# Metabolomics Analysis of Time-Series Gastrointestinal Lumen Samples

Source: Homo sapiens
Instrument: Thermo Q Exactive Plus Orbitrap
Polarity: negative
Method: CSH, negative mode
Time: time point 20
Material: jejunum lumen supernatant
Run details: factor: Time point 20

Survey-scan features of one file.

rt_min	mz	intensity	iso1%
9.42	119.0235	7.6e4	-
9.42	146.0232	7.6e4	-
9.42	465.3237	7.5e4	-
9.42	218.9624	6.3e4	-
9.43	141.0088	2.1e5	-
9.43	256.9560	1.3e5	-
9.43	280.9775	9.8e4	-
9.43	157.0104	6.9e4	-
9.44	374.8935	7.8e4	-
9.44	235.9785	7.1e4	-
9.45	129.0542	7.2e4	-
9.45	426.8776	6.8e4	-
9.45	194.9383	6.8e4	-
9.45	777.5905	6.4e4	-
9.46	213.0146	7.5e4	-
9.47	141.0217	2.2e5	-
9.47	154.9947	1.2e5	-
9.48	577.4130	1.5e5	-
9.48	348.9649	1.3e5	-
9.48	174.9910	6.2e4	-
9.49	135.0344	2.5e5	-
9.49	114.9347	7.0e4	-
9.50	347.0104	1.1e5	-
9.50	213.0226	8.9e4	-
9.51	280.9776	1.4e5	-
9.51	242.9845	7.4e4	-
9.52	212.0548	3.8e5	-
9.52	140.9838	2.8e5	-
9.52	226.0536	7.3e4	-
9.52	218.9625	6.9e4	-
9.53	211.2266	2.3e5	-
9.53	213.0889	1.6e5	-
9.53	212.1027	1.1e5	-
9.53	282.2510	7.1e4	-
9.53	463.0110	1.8e5	-
9.53	398.9853	1.8e5	-
9.53	336.9087	1.8e5	-
9.53	363.2561	1.3e5	-
9.53	215.0812	1.3e5	-
9.53	500.9143	6.3e4	-
9.54	286.9111	1.6e5	-
9.54	352.9279	7.9e4	-
9.54	497.0004	7.3e4	-
9.54	414.8856	6.6e4	-
9.55	347.0103	1.3e5	-
9.55	297.9966	7.0e4	-
9.56	212.0496	1.9e5	-
9.56	232.9644	6.5e4	-
9.57	140.9854	2.8e5	-
9.57	507.3727	2.4e5	-
9.57	405.3029	1.3e5	-
9.57	412.9167	1.2e5	-
9.57	274.9709	1.0e5	-
9.57	274.1804	6.4e4	-
9.58	352.9767	1.5e5	-
9.59	141.0089	1.9e5	-
9.59	213.1330	1.5e5	-
9.59	138.0181	1.2e5	-
9.59	383.1736	1.2e5	-
9.59	226.0534	6.8e4	-
9.60	141.0218	2.1e5	-
9.61	300.9113	1.3e5	-
9.62	227.2007	1.2e5	-
9.62	270.9741	7.7e4	-
9.62	266.9623	7.2e4	-
9.62	143.9899	7.1e4	-
9.62	464.9172	6.7e4	-
9.62	359.0299	6.3e4	-
9.63	316.9834	2.0e5	-
9.63	263.0118	1.7e5	-
9.63	235.9785	1.0e5	-
9.63	212.0547	3.1e5	-
9.63	434.9797	1.3e5	-
9.63	212.0457	1.1e5	-
9.63	220.0189	7.7e4	-
9.63	414.8863	7.2e4	-
9.63	447.2172	6.4e4	-
9.64	141.0088	2.2e5	-
9.64	337.2352	6.8e4	-
9.65	215.0809	6.5e4	-
9.66	137.0260	2.5e5	-
9.66	282.2510	1.1e5	-
9.66	212.0417	7.0e4	-
9.66	445.3527	6.8e4	-
9.67	141.0088	2.1e5	-
9.67	394.2616	1.6e5	-
9.67	705.5514	1.4e5	-
9.68	141.0470	2.1e5	-
9.68	478.9324	6.9e4	-
9.69	166.9925	1.3e5	-
9.70	288.9080	7.4e4	-
9.71	213.1343	1.5e5	-
9.71	137.0260	2.7e5	-
9.72	269.2480	7.0e4	-
9.73	141.0216	2.2e5	-
9.73	404.8962	1.6e5	-
9.73	246.9803	1.3e5	-
9.74	820.6400	2.4e5	-
9.74	325.1833	2.4e5	-
9.74	483.3265	1.8e5	-
